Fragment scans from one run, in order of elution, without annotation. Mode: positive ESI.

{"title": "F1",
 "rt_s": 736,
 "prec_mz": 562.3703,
 "mzs": [163.1522, 196.1099, 217.1127, 256.2632, 257.2647, 260.0820, 282.2729, 323.1942, 327.2462, 371.2643, 445.3468, 451.2756, 493.3371, 507.7840, 534.8779, 559.4259, 560.4360, 562.3666],
 "intensities": [15, 23, 14, 36, 22, 15, 13, 13, 19, 13, 14, 14, 13, 13, 13, 33, 33, 100]}

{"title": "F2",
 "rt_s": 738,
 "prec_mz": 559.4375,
 "mzs": [135.0001, 135.1204, 153.0032, 182.0984, 212.2375, 256.2639, 256.3023, 257.2655, 340.2032, 351.2375, 358.3109, 493.3204, 540.4343, 542.4302, 556.4609, 557.3562, 557.4203, 559.4354],
 "intensities": [6, 6, 9, 7, 9, 100, 6, 18, 6, 6, 6, 11, 6, 6, 7, 7, 6, 38]}

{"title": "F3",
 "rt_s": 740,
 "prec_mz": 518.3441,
 "mzs": [161.1286, 169.1016, 199.1241, 312.9584, 329.2151, 385.2524, 421.2924, 475.3120, 476.3229, 477.3277, 478.3290, 479.3495, 483.2435, 496.9142, 498.3729, 515.3512, 516.3788, 518.3394],
 "intensities": [8, 10, 9, 8, 9, 12, 9, 24, 13, 15, 9, 12, 8, 10, 8, 9, 11, 100]}

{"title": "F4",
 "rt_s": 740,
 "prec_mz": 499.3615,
 "mzs": [135.1135, 150.1268, 158.9658, 167.9855, 203.1886, 205.0881, 211.0967, 258.0449, 457.2781, 457.3163, 459.3316, 496.3304, 496.8355, 496.9186, 497.3361, 497.3615, 497.8329, 499.3592],
 "intensities": [11, 9, 12, 8, 12, 9, 10, 10, 10, 11, 8, 16, 9, 9, 14, 10, 8, 100]}

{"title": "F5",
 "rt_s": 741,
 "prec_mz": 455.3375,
 "mzs": [116.0540, 139.1358, 140.1447, 177.1268, 211.1458, 216.1404, 374.3810, 412.1454, 415.2669, 417.2707, 418.2791, 419.2891, 437.2991, 437.3403, 452.5203, 453.2558, 453.3307, 453.4235],
 "intensities": [64, 93, 55, 52, 54, 57, 52, 71, 55, 73, 62, 53, 55, 100, 97, 63, 83, 80]}

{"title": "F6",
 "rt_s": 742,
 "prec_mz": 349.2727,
 "mzs": [98.9867, 115.0720, 116.0540, 124.9993, 157.0097, 165.1601, 172.1136, 174.1255, 184.0731, 249.1491, 264.2671, 301.2091, 309.2176, 310.2363, 311.2298, 329.2427, 347.2355, 349.2689],
 "intensities": [8, 7, 10, 20, 7, 7, 23, 8, 31, 8, 35, 7, 21, 14, 29, 10, 8, 100]}

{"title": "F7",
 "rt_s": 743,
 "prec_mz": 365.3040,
 "mzs": [139.1311, 147.1134, 149.1311, 169.9879, 177.9913, 184.0749, 236.1423, 279.0937, 305.2572, 309.2151, 322.0577, 325.2144, 327.2284, 343.2199, 343.2494, 363.2061, 363.2659, 365.3008],
 "intensities": [7, 6, 6, 6, 6, 6, 6, 7, 6, 12, 6, 8, 6, 6, 10, 6, 7, 100]}

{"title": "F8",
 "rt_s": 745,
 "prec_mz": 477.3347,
 "mzs": [107.0481, 113.1375, 116.0557, 141.1667, 149.0611, 163.1102, 175.1117, 191.0448, 251.1763, 284.0328, 332.9704, 419.3499, 439.1300, 457.3037, 474.3170, 474.8234, 475.3217, 477.3307],
 "intensities": [34, 13, 20, 13, 37, 12, 14, 13, 13, 13, 13, 14, 92, 13, 64, 29, 100, 83]}

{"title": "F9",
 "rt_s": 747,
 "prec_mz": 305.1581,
 "mzs": [91.0559, 132.0909, 144.0854, 149.1360, 201.1259, 201.1598, 203.1263, 223.9070, 238.9090, 262.1115, 284.0195, 285.0299, 287.2368, 296.2701, 303.1703, 303.2336, 303.2683, 305.1559],
 "intensities": [13, 10, 9, 8, 11, 16, 16, 8, 13, 11, 11, 9, 11, 13, 13, 10, 11, 100]}

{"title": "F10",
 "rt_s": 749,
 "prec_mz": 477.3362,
 "mzs": [116.0533, 149.0625, 150.0708, 170.0996, 234.0339, 250.9525, 255.0964, 256.3152, 260.2043, 306.2597, 338.1610, 436.8126, 439.1334, 440.1384, 457.3081, 474.8197, 475.3216, 475.3682],
 "intensities": [20, 28, 15, 15, 15, 15, 17, 16, 16, 18, 16, 16, 100, 15, 19, 15, 98, 15]}

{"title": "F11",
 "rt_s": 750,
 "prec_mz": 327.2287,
 "mzs": [102.0957, 107.0881, 130.0925, 153.0919, 186.1165, 195.1702, 228.1857, 260.9560, 267.2562, 284.2932, 286.3115, 303.2994, 311.2884, 325.1689, 325.2155, 325.2431, 325.2694, 327.2280],
 "intensities": [7, 11, 7, 7, 13, 8, 10, 9, 9, 13, 8, 7, 9, 8, 18, 13, 11, 100]}

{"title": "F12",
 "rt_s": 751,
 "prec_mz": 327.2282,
 "mzs": [136.1193, 147.1038, 149.1311, 151.1478, 158.1289, 196.1807, 208.1088, 248.2424, 266.2544, 271.2384, 284.2949, 286.3113, 289.2536, 293.2427, 303.2889, 311.2251, 311.3018, 327.2267],
 "intensities": [7, 6, 11, 6, 7, 7, 7, 11, 6, 6, 6, 6, 7, 6, 6, 6, 7, 100]}

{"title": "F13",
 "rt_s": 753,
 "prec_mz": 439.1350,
 "mzs": [109.1097, 164.1617, 231.1747, 242.2831, 268.0214, 310.3100, 311.1937, 311.3169, 395.3396, 398.2114, 399.1854, 419.2658, 419.3313, 436.3948, 437.2353, 437.3254, 437.3965, 439.1300],
 "intensities": [16, 18, 13, 14, 15, 100, 15, 20, 19, 13, 15, 15, 26, 32, 14, 47, 30, 62]}

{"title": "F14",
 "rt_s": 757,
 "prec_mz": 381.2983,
 "mzs": [97.1049, 109.1077, 113.9477, 116.0508, 123.0781, 148.0783, 184.0697, 187.0056, 196.0415, 253.2499, 264.2792, 282.1980, 342.1740, 357.2423, 360.2125, 365.3450, 371.3263, 381.2949],
 "intensities": [10, 8, 8, 9, 8, 9, 26, 9, 11, 10, 8, 8, 9, 8, 8, 8, 9, 100]}

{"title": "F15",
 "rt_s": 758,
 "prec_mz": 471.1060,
 "mzs": [108.0893, 116.0508, 131.0455, 172.1159, 173.1180, 177.1270, 222.0942, 225.1626, 306.2737, 415.1929, 435.3083, 436.3441, 449.8697, 453.3567, 468.4554, 468.5354, 469.3480, 471.1035],
 "intensities": [9, 23, 9, 32, 12, 10, 10, 9, 10, 10, 9, 10, 12, 10, 17, 9, 17, 100]}

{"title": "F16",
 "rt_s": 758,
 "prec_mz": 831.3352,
 "mzs": [116.0531, 140.1432, 172.1156, 173.1203, 184.0736, 204.0867, 264.0517, 285.0258, 382.0628, 383.0639, 393.2046, 415.1887, 439.1328, 440.1362, 440.4460, 441.1298, 442.1305, 443.1276],
 "intensities": [7, 4, 50, 7, 14, 2, 2, 4, 3, 2, 5, 2, 100, 20, 3, 52, 10, 6]}

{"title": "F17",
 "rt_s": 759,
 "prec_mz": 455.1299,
 "mzs": [109.0993, 116.0534, 144.0943, 150.0879, 156.1395, 172.1146, 204.0902, 243.0707, 415.1886, 416.1900, 417.1822, 435.3125, 436.4010, 452.4249, 452.5190, 453.3276, 453.4244, 453.5251],
 "intensities": [4, 13, 4, 4, 6, 13, 4, 4, 100, 14, 11, 4, 4, 5, 5, 5, 7, 9]}

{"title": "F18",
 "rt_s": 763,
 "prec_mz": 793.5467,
 "mzs": [116.0520, 146.9819, 150.1269, 172.1149, 181.0902, 184.0726, 415.1879, 447.3535, 448.3582, 455.1203, 473.1008, 542.4895, 543.4894, 666.4873, 725.5520, 726.5533, 727.5549, 790.5529],
 "intensities": [19, 30, 44, 32, 19, 100, 32, 62, 33, 19, 34, 54, 24, 21, 73, 53, 29, 19]}

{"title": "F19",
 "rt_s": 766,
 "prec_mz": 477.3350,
 "mzs": [107.0473, 107.0841, 108.0521, 122.0140, 163.1154, 348.2159, 431.1826, 435.2926, 439.1379, 460.3266, 460.3778, 474.3072, 474.8330, 475.0987, 475.2494, 475.3196, 475.4073, 477.3335],
 "intensities": [7, 7, 7, 7, 8, 7, 8, 9, 13, 8, 7, 13, 9, 13, 7, 82, 12, 100]}

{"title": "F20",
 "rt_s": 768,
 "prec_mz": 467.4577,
 "mzs": [157.1670, 172.1124, 198.9502, 217.1541, 244.9297, 263.1404, 263.9417, 311.2914, 346.2170, 415.2972, 425.2909, 426.3363, 449.3380, 464.2846, 464.3560, 464.4217, 465.3287, 467.4538],
 "intensities": [15, 20, 8, 8, 8, 9, 9, 19, 8, 9, 12, 8, 8, 9, 11, 10, 79, 100]}

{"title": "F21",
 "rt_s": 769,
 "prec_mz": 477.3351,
 "mzs": [149.0611, 164.1081, 179.0338, 184.0778, 188.1039, 200.9595, 292.1840, 294.8879, 294.9938, 409.3285, 423.3663, 439.1313, 446.2215, 474.3045, 475.1092, 475.3195, 475.3993, 477.3339],
 "intensities": [7, 3, 3, 3, 3, 4, 4, 3, 3, 3, 3, 6, 4, 5, 7, 32, 4, 100]}

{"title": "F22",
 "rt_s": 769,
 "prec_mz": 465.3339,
 "mzs": [110.1057, 135.0025, 183.1844, 201.1909, 260.1153, 311.2957, 313.2756, 329.2551, 403.3186, 418.3526, 434.2044, 447.2689, 451.3355, 462.3199, 462.4091, 463.3328, 463.4068, 465.3329],
 "intensities": [9, 9, 16, 14, 29, 22, 8, 8, 9, 11, 9, 8, 9, 10, 12, 26, 10, 100]}

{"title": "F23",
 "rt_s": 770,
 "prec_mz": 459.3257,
 "mzs": [172.1172, 173.1317, 176.1563, 185.1270, 226.1701, 326.9228, 378.3310, 413.2759, 418.2713, 421.3269, 423.2804, 423.3795, 433.9267, 438.3384, 439.3453, 456.4642, 457.1273, 459.3225],
 "intensities": [9, 9, 8, 10, 8, 8, 8, 8, 9, 9, 8, 9, 8, 8, 9, 14, 15, 100]}

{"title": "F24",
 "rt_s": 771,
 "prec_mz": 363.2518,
 "mzs": [92.9803, 158.9655, 167.9942, 169.0061, 184.0697, 203.1094, 226.9489, 251.1262, 263.2631, 309.2973, 323.2306, 323.2914, 361.3141, 363.2502],
 "intensities": [18, 31, 54, 23, 15, 14, 65, 47, 12, 18, 17, 20, 9, 100]}

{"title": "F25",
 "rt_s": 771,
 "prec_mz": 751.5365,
 "mzs": [109.1056, 184.0737, 212.2174, 246.1084, 341.2690, 394.2947, 395.3070, 469.2820, 496.2937, 589.4714, 716.4695, 726.5550, 748.5197, 748.5753, 749.4847, 749.5297, 749.5771, 751.5360],
 "intensities": [8, 34, 9, 10, 8, 9, 8, 15, 8, 9, 8, 11, 10, 10, 8, 12, 8, 100]}

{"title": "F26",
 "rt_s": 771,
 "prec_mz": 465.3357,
 "mzs": [116.0541, 128.1410, 130.0903, 172.1146, 181.1625, 183.1856, 243.1948, 270.9756, 281.2647, 282.0810, 301.9494, 311.2953, 427.3189, 431.4098, 462.3355, 463.3391, 463.4112, 465.3313],
 "intensities": [9, 9, 9, 8, 10, 8, 8, 8, 8, 8, 8, 10, 8, 8, 8, 40, 19, 100]}

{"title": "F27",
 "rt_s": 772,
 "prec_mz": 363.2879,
 "mzs": [149.0206, 158.9604, 167.9915, 184.0757, 217.0982, 226.9508, 251.1258, 262.2531, 265.2719, 323.2410, 323.2821, 324.2902, 343.2384, 363.2855],
 "intensities": [7, 13, 10, 13, 7, 8, 11, 11, 6, 4, 6, 7, 6, 100]}

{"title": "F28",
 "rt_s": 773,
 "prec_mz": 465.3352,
 "mzs": [139.1145, 186.1407, 200.1137, 222.0997, 244.0641, 255.2168, 311.2895, 357.2303, 403.3199, 423.2853, 447.3189, 448.3221, 454.3120, 462.3504, 463.1582, 463.3319, 463.4048, 465.3329],
 "intensities": [4, 4, 4, 4, 7, 5, 4, 5, 4, 6, 10, 9, 5, 5, 6, 12, 8, 100]}

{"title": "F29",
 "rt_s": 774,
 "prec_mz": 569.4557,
 "mzs": [162.0468, 167.0812, 238.9333, 244.9791, 251.1855, 285.2446, 286.2477, 311.2574, 313.2703, 339.2909, 549.4750, 549.5086, 566.5632, 567.0654, 567.3885, 567.4426, 567.5020, 569.4506],
 "intensities": [14, 15, 15, 14, 13, 26, 20, 19, 22, 18, 24, 12, 18, 14, 22, 28, 14, 100]}

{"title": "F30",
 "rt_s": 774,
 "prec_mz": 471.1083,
 "mzs": [116.0536, 116.0817, 128.1407, 172.1149, 173.1168, 174.1078, 231.1742, 240.1436, 312.3033, 426.3228, 429.2801, 431.1585, 432.1652, 453.3401, 456.3396, 468.4555, 469.3563, 471.1022],
 "intensities": [12, 5, 5, 46, 10, 5, 5, 5, 5, 5, 6, 6, 6, 5, 5, 18, 7, 100]}

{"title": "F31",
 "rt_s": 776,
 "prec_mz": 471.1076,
 "mzs": [116.0533, 117.0567, 172.1147, 185.0876, 200.9534, 227.0778, 231.1400, 265.9616, 305.2596, 341.6795, 431.1661, 432.1718, 433.1637, 450.4723, 468.3572, 468.4587, 469.3556, 471.1062],
 "intensities": [21, 5, 43, 5, 6, 21, 5, 6, 5, 5, 69, 19, 17, 5, 8, 5, 6, 100]}

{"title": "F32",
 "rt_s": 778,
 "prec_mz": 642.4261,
 "mzs": [132.0911, 150.1267, 172.1189, 173.0789, 189.1433, 212.1169, 250.0594, 264.2730, 283.1668, 359.2266, 599.4900, 600.4628, 601.4946, 614.5466, 631.9407, 639.4777, 639.5346, 642.4338],
 "intensities": [3, 6, 3, 5, 5, 3, 4, 5, 3, 4, 6, 3, 5, 4, 5, 5, 4, 100]}

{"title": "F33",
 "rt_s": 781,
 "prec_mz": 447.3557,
 "mzs": [95.0873, 105.0770, 150.1313, 155.0082, 167.9933, 168.9924, 169.1331, 175.1507, 205.0391, 226.9481, 245.2248, 263.2382, 304.2212, 377.3200, 407.2912, 427.3545, 445.7955, 447.3524],
 "intensities": [18, 9, 10, 9, 100, 11, 14, 9, 9, 9, 18, 9, 12, 9, 18, 16, 9, 77]}

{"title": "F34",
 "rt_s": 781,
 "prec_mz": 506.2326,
 "mzs": [99.0261, 121.0898, 172.1131, 172.9871, 173.9950, 243.2156, 256.2984, 302.1499, 311.2909, 462.3353, 463.3313, 464.3532, 465.3333, 503.2904, 503.9202, 504.3170, 504.4377, 506.2266],
 "intensities": [10, 11, 28, 11, 16, 11, 10, 24, 11, 12, 15, 10, 12, 10, 11, 11, 76, 100]}

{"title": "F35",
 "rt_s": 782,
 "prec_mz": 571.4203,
 "mzs": [146.1010, 161.1306, 166.0894, 172.1165, 190.1477, 206.0977, 219.1138, 286.2197, 303.1841, 527.3550, 530.4250, 549.3430, 568.5492, 569.2711, 569.4517, 569.5346, 569.5769, 571.4161],
 "intensities": [5, 6, 5, 4, 4, 7, 4, 5, 4, 4, 5, 5, 5, 4, 22, 5, 5, 100]}

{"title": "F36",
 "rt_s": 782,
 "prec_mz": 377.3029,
 "mzs": [140.0713, 149.0165, 184.0717, 189.1555, 241.1900, 286.9036, 291.1939, 308.6700, 317.2791, 318.2715, 326.2203, 334.3048, 335.3159, 339.0067, 360.2905, 375.2449, 375.3015, 377.3018],
 "intensities": [11, 9, 9, 9, 10, 12, 7, 10, 8, 9, 11, 15, 7, 7, 8, 7, 7, 100]}

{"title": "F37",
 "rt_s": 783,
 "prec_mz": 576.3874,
 "mzs": [226.1799, 230.1794, 253.1063, 254.1458, 255.2130, 517.3847, 518.3997, 537.3062, 565.8656, 573.4124, 573.4449, 573.4857, 573.5257, 574.3526, 574.4288, 574.5099, 574.5457, 576.3834],
 "intensities": [3, 4, 3, 3, 3, 5, 3, 5, 3, 4, 6, 6, 4, 4, 6, 5, 4, 100]}

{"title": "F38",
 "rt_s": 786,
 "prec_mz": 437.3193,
 "mzs": [95.0813, 123.1149, 168.2169, 185.1286, 191.1861, 196.1137, 212.1408, 215.1807, 253.1502, 310.3065, 329.2352, 329.2857, 369.1987, 411.3378, 415.2664, 435.2103, 435.3270, 437.3156],
 "intensities": [7, 7, 7, 7, 7, 7, 7, 7, 7, 19, 8, 7, 8, 7, 7, 7, 23, 100]}

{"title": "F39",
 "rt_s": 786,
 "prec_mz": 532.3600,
 "mzs": [136.1106, 139.0764, 171.0786, 315.2566, 342.2346, 465.2129, 473.3776, 488.3161, 489.3282, 491.3094, 493.3297, 495.3393, 517.3960, 521.3610, 529.8569, 529.8897, 530.4613, 532.3525],
 "intensities": [3, 3, 3, 3, 3, 4, 3, 4, 3, 4, 5, 4, 3, 4, 4, 3, 6, 100]}

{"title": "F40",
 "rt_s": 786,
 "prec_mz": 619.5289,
 "mzs": [150.1265, 151.1268, 274.9351, 287.9436, 291.9341, 323.2549, 331.9502, 393.9665, 415.9722, 455.9848, 475.9892, 477.9857, 540.0011, 558.0092, 616.5549, 617.4631, 617.5570, 619.5198],
 "intensities": [100, 12, 7, 7, 8, 8, 11, 20, 8, 10, 13, 13, 25, 21, 14, 15, 7, 56]}

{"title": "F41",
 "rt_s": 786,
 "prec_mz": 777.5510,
 "mzs": [146.9811, 150.1273, 173.0784, 181.1082, 184.0722, 185.0501, 227.2085, 339.2823, 374.2867, 421.3445, 495.2964, 523.3285, 573.4857, 595.4654, 773.5764, 774.5994, 775.5969, 777.5425],
 "intensities": [15, 11, 8, 7, 28, 8, 7, 9, 7, 8, 7, 10, 7, 10, 7, 10, 21, 100]}

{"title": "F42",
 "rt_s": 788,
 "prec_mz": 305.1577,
 "mzs": [163.0813, 233.0045, 237.1022, 284.0211, 303.0931, 303.2664, 305.1552],
 "intensities": [10, 5, 7, 5, 4, 5, 100]}

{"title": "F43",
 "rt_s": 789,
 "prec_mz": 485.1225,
 "mzs": [116.0512, 122.0989, 157.1409, 172.1131, 186.1266, 367.2659, 421.3454, 441.1169, 445.2969, 446.3018, 447.3159, 447.3265, 481.5489, 482.3638, 482.4604, 483.2559, 483.3468, 485.1172],
 "intensities": [15, 9, 9, 19, 16, 9, 11, 11, 15, 9, 15, 9, 16, 16, 12, 10, 11, 100]}

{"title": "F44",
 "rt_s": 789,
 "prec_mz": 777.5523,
 "mzs": [111.1180, 146.9798, 150.1259, 184.0708, 237.2155, 339.2817, 461.3344, 495.2807, 496.2837, 523.3251, 596.4790, 597.4725, 713.9737, 773.5611, 774.5824, 775.4691, 775.5313, 775.6116],
 "intensities": [34, 91, 41, 100, 47, 45, 41, 99, 46, 41, 42, 45, 36, 44, 72, 42, 34, 72]}

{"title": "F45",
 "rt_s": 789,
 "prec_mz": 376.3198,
 "mzs": [135.0109, 147.0909, 167.9927, 185.0092, 198.9937, 205.0897, 226.9413, 283.0960, 306.8849, 316.2003, 317.2771, 334.2969, 353.8025, 357.3150, 374.1785, 374.2916, 374.3314],
 "intensities": [28, 59, 100, 58, 50, 41, 50, 51, 62, 54, 47, 24, 45, 62, 64, 46, 91]}

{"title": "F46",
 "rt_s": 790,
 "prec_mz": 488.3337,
 "mzs": [128.1432, 172.1159, 186.1358, 216.1916, 269.1610, 295.2139, 345.2041, 423.3590, 431.3410, 443.3167, 445.3017, 447.3249, 448.3627, 456.8070, 485.3503, 485.4002, 486.3773, 488.3269],
 "intensities": [4, 4, 5, 4, 4, 4, 4, 4, 7, 4, 7, 9, 4, 3, 4, 4, 5, 100]}

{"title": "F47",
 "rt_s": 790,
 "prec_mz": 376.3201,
 "mzs": [111.1137, 129.9850, 134.9992, 158.9723, 167.9895, 172.1178, 175.0341, 226.9592, 239.9544, 248.1307, 260.9059, 289.1959, 309.1935, 317.2840, 366.7586, 374.2470, 374.3406, 374.3687],
 "intensities": [78, 61, 57, 100, 90, 81, 72, 78, 79, 72, 61, 57, 62, 58, 54, 57, 58, 76]}

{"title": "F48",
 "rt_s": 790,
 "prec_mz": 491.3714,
 "mzs": [151.1345, 185.8872, 216.9208, 242.2843, 355.1887, 400.0931, 448.3260, 449.3767, 451.3068, 477.3304, 488.0998, 488.3273, 488.8278, 489.1716, 489.3315, 489.4369, 489.8297, 491.3646],
 "intensities": [7, 7, 11, 7, 10, 7, 9, 14, 10, 10, 7, 50, 100, 8, 66, 12, 12, 73]}

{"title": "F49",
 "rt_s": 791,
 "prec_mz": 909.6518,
 "mzs": [150.1240, 184.0701, 275.0317, 289.2715, 343.2338, 467.3498, 471.0917, 477.3347, 481.3383, 498.3557, 522.5874, 595.0449, 777.5320, 840.6495, 905.6765, 907.6489, 907.7130, 909.6450],
 "intensities": [6, 8, 7, 6, 8, 10, 8, 9, 7, 6, 6, 6, 8, 6, 10, 11, 7, 100]}

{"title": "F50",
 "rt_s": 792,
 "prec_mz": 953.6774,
 "mzs": [226.9493, 233.9236, 461.3245, 465.2955, 473.1026, 477.3193, 478.3220, 494.3652, 495.3538, 496.3547, 517.4417, 610.8928, 611.4340, 617.1855, 785.5890, 950.5136, 951.6861, 953.6653],
 "intensities": [28, 14, 18, 15, 17, 23, 17, 17, 20, 12, 14, 12, 13, 13, 13, 15, 17, 100]}

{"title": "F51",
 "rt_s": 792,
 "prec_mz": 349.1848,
 "mzs": [104.1061, 124.9993, 148.0705, 183.9503, 184.0694, 184.2257, 226.9451, 243.9487, 256.2762, 264.2633, 278.2824, 281.9062, 293.1295, 331.3047, 333.2746, 343.2781, 347.1606, 349.1807],
 "intensities": [15, 13, 11, 9, 8, 10, 10, 11, 9, 10, 11, 11, 10, 8, 9, 11, 8, 100]}

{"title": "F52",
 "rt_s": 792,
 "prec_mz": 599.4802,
 "mzs": [150.1260, 151.1229, 239.1237, 257.1467, 340.3529, 409.3593, 511.3730, 512.3658, 513.3719, 539.4553, 558.4724, 559.3941, 596.5005, 596.5953, 597.4103, 597.4556, 597.6181, 599.4778],
 "intensities": [28, 14, 14, 16, 14, 14, 28, 17, 18, 14, 17, 16, 14, 15, 20, 83, 22, 100]}

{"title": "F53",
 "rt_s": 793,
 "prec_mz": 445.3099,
 "mzs": [106.0342, 162.1509, 167.9907, 199.0231, 227.1768, 259.2197, 297.0757, 397.3263, 403.2936, 405.3101, 407.2896, 424.3291, 425.3026, 442.4404, 443.2798, 443.3384, 443.7823, 445.3070],
 "intensities": [7, 7, 9, 6, 7, 8, 6, 7, 14, 7, 7, 7, 8, 12, 6, 15, 7, 100]}

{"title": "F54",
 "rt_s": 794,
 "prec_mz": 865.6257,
 "mzs": [150.1261, 184.0761, 393.2972, 394.2990, 413.2624, 477.3359, 478.3380, 479.3449, 493.3293, 494.3441, 494.5623, 495.3071, 495.3440, 496.3426, 498.3681, 543.4979, 726.5593, 865.6188],
 "intensities": [8, 11, 17, 17, 12, 24, 12, 18, 26, 10, 11, 14, 23, 11, 8, 11, 9, 100]}

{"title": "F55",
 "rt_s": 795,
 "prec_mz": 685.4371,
 "mzs": [150.1272, 184.0722, 217.1026, 233.1852, 307.2042, 318.1766, 349.3195, 393.2625, 449.1985, 569.4762, 643.4526, 682.4105, 682.6070, 682.6287, 682.7037, 683.4243, 683.5553, 685.4327],
 "intensities": [42, 22, 27, 16, 16, 14, 14, 16, 17, 14, 15, 16, 18, 22, 15, 47, 22, 100]}

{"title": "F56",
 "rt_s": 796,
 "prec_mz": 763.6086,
 "mzs": [146.9840, 150.1290, 167.9830, 184.0721, 185.0766, 256.2674, 281.1693, 301.1406, 309.1468, 360.3191, 393.2972, 394.2975, 430.9137, 488.8687, 551.3665, 760.4944, 760.5845, 761.5848],
 "intensities": [4, 4, 3, 35, 4, 4, 4, 4, 3, 6, 100, 35, 3, 3, 3, 4, 11, 9]}

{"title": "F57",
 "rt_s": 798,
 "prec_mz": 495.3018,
 "mzs": [150.1245, 172.1140, 242.2840, 270.3132, 310.3075, 328.3191, 329.3239, 331.2800, 360.3284, 451.3128, 451.3389, 453.3251, 453.4059, 492.3683, 492.4559, 493.3324, 493.4572, 495.3042],
 "intensities": [14, 16, 24, 31, 100, 72, 14, 22, 28, 14, 15, 16, 17, 19, 44, 55, 36, 79]}

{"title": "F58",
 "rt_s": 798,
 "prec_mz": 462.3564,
 "mzs": [166.0860, 174.9882, 208.0891, 213.1114, 280.1159, 284.1808, 319.2661, 366.2701, 377.2907, 393.3696, 401.3394, 403.9072, 423.3163, 459.3270, 459.5388, 460.3254, 460.3965, 462.3543],
 "intensities": [3, 2, 1, 1, 1, 2, 2, 2, 1, 1, 1, 2, 1, 5, 2, 5, 2, 100]}

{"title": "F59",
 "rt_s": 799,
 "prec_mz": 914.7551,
 "mzs": [150.1276, 459.3192, 461.3389, 462.3514, 463.3569, 465.3460, 466.5312, 467.5369, 471.2462, 473.2450, 474.1049, 475.3866, 476.3868, 477.3297, 479.3484, 777.5438, 779.5381, 911.7129],
 "intensities": [8, 7, 20, 38, 22, 8, 15, 11, 48, 8, 7, 100, 45, 11, 11, 20, 8, 9]}

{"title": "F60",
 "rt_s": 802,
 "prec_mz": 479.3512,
 "mzs": [185.1271, 297.1539, 383.3609, 393.3262, 419.3388, 438.2951, 439.1463, 441.3151, 446.7182, 459.3149, 461.3417, 461.4249, 476.3228, 476.3985, 477.2476, 477.3343, 477.4100, 479.3510],
 "intensities": [3, 4, 3, 3, 3, 3, 7, 6, 3, 5, 4, 3, 8, 7, 3, 52, 19, 100]}

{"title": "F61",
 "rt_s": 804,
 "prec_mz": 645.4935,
 "mzs": [150.1275, 208.1321, 236.0541, 264.2750, 283.1719, 328.2126, 331.9839, 359.2158, 360.2235, 503.4469, 577.4454, 578.2587, 625.4080, 629.4159, 642.5430, 642.5837, 643.4334, 645.4915],
 "intensities": [9, 3, 3, 3, 3, 3, 3, 4, 3, 3, 3, 3, 4, 3, 4, 5, 8, 100]}

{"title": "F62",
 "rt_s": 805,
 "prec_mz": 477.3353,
 "mzs": [135.0906, 172.1132, 174.1135, 181.1520, 270.9766, 285.0270, 307.2326, 309.2451, 407.3222, 434.3127, 437.3124, 460.3247, 461.3437, 474.3999, 475.0910, 475.3230, 475.3904, 477.3324],
 "intensities": [5, 9, 5, 5, 9, 4, 5, 5, 4, 7, 5, 5, 7, 9, 12, 26, 8, 100]}

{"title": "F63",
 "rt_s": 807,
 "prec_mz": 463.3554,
 "mzs": [97.1010, 147.1161, 154.0836, 197.0908, 206.1043, 214.2453, 219.0353, 242.2792, 270.1928, 270.3105, 396.4187, 417.3157, 423.3186, 424.3295, 460.2820, 460.3759, 461.3387, 463.3544],
 "intensities": [2, 2, 2, 2, 2, 2, 2, 4, 2, 2, 2, 2, 3, 2, 3, 13, 22, 100]}

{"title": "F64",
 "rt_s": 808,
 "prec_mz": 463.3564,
 "mzs": [172.1144, 189.1342, 226.9457, 227.0327, 242.2794, 254.0896, 261.1360, 270.9649, 328.1472, 380.4084, 460.3251, 460.3688, 461.1847, 461.3380, 461.3846, 461.4882, 461.7747, 463.3537],
 "intensities": [2, 2, 6, 2, 4, 2, 2, 2, 2, 2, 4, 4, 2, 26, 8, 2, 2, 100]}

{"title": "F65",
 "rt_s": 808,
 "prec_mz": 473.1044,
 "mzs": [96.0877, 116.0526, 117.0539, 128.1432, 140.1423, 172.1145, 173.1169, 174.1103, 204.0849, 286.0324, 430.3147, 431.3169, 470.3894, 470.4654, 471.1052, 471.3422, 471.3966, 473.1009],
 "intensities": [3, 24, 7, 6, 3, 30, 6, 5, 6, 5, 3, 4, 15, 5, 100, 7, 14, 77]}

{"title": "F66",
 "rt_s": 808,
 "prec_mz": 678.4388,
 "mzs": [150.1259, 282.2813, 359.2132, 439.1976, 463.3022, 464.3040, 489.3178, 490.3152, 662.6484, 663.4562, 674.5070, 675.5575, 675.6262, 675.6732, 676.4250, 676.5726, 676.6556, 678.4342],
 "intensities": [26, 9, 10, 8, 25, 14, 18, 9, 10, 11, 9, 8, 10, 8, 9, 8, 11, 100]}

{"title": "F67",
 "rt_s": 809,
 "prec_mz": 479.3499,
 "mzs": [177.1241, 184.1127, 191.0961, 303.2368, 357.0049, 435.3184, 437.3456, 439.1272, 440.3057, 441.1296, 441.3048, 442.1316, 458.3212, 476.3214, 477.3324, 477.4306, 477.7075, 479.3479],
 "intensities": [5, 6, 4, 5, 6, 12, 6, 7, 7, 5, 15, 7, 6, 8, 66, 8, 6, 100]}

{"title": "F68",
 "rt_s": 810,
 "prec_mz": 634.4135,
 "mzs": [150.1287, 151.1331, 172.1182, 197.0849, 216.1384, 336.1921, 419.2761, 420.2829, 445.2900, 446.2999, 447.2996, 597.4155, 631.4646, 632.3012, 632.4317, 632.5151, 632.6161, 634.4109],
 "intensities": [14, 9, 7, 5, 6, 7, 29, 8, 21, 9, 6, 6, 29, 6, 15, 16, 10, 100]}

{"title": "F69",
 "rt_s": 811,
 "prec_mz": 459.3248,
 "mzs": [143.1124, 200.9474, 252.8729, 265.0776, 293.1133, 294.1500, 344.1092, 393.2276, 402.2724, 416.1212, 417.3169, 418.3959, 456.3619, 456.4594, 457.2208, 457.3120, 457.3639, 459.3216],
 "intensities": [7, 7, 6, 7, 7, 6, 6, 7, 7, 11, 13, 16, 11, 13, 8, 21, 9, 100]}

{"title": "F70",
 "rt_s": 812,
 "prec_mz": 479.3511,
 "mzs": [109.0971, 172.1115, 312.1843, 433.3336, 437.3394, 439.2870, 441.2969, 458.7431, 459.3270, 465.3954, 476.3232, 476.3842, 476.4203, 477.1172, 477.3334, 477.3954, 477.4857, 479.3484],
 "intensities": [8, 13, 9, 8, 7, 14, 39, 7, 11, 9, 9, 18, 10, 10, 74, 15, 8, 100]}

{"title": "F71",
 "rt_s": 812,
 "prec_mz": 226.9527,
 "mzs": [98.1056, 116.9519, 126.9766, 142.1615, 158.9658, 165.1601, 169.0887, 183.0907, 184.2045, 185.1024, 185.2053, 203.9581, 209.1177, 214.1495, 225.1384],
 "intensities": [97, 71, 65, 71, 86, 72, 69, 49, 98, 63, 91, 94, 98, 100, 75]}

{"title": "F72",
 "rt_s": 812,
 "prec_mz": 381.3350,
 "mzs": [109.1138, 111.1186, 116.0583, 158.9633, 159.1214, 176.0583, 201.1258, 221.1548, 256.2545, 296.3247, 309.1605, 311.0425, 315.0143, 332.9195, 366.3723, 379.1943, 379.3035, 381.3304],
 "intensities": [8, 7, 7, 6, 7, 6, 7, 7, 6, 6, 7, 6, 8, 6, 6, 6, 8, 100]}

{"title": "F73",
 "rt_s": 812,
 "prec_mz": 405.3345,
 "mzs": [121.0967, 125.0018, 147.1183, 159.1114, 184.0767, 228.9107, 230.9053, 264.2724, 270.9812, 332.1791, 345.3099, 346.3092, 356.2870, 362.3456, 363.9081, 365.0745, 403.3024, 405.3300],
 "intensities": [17, 33, 19, 20, 34, 19, 22, 19, 21, 17, 24, 24, 17, 19, 19, 18, 27, 100]}

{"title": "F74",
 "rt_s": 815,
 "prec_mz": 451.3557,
 "mzs": [121.1033, 135.0026, 177.0581, 180.1086, 228.2700, 275.1251, 282.3116, 381.3309, 382.9203, 407.3289, 412.1208, 413.2921, 417.3194, 433.3033, 434.3413, 448.3790, 449.3350, 451.3549],
 "intensities": [5, 4, 5, 4, 4, 4, 4, 4, 4, 4, 6, 5, 4, 4, 4, 5, 16, 100]}

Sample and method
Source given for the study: mixed oral bacterial isolates
Acquired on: maXis
Material: biofilm extract
Project: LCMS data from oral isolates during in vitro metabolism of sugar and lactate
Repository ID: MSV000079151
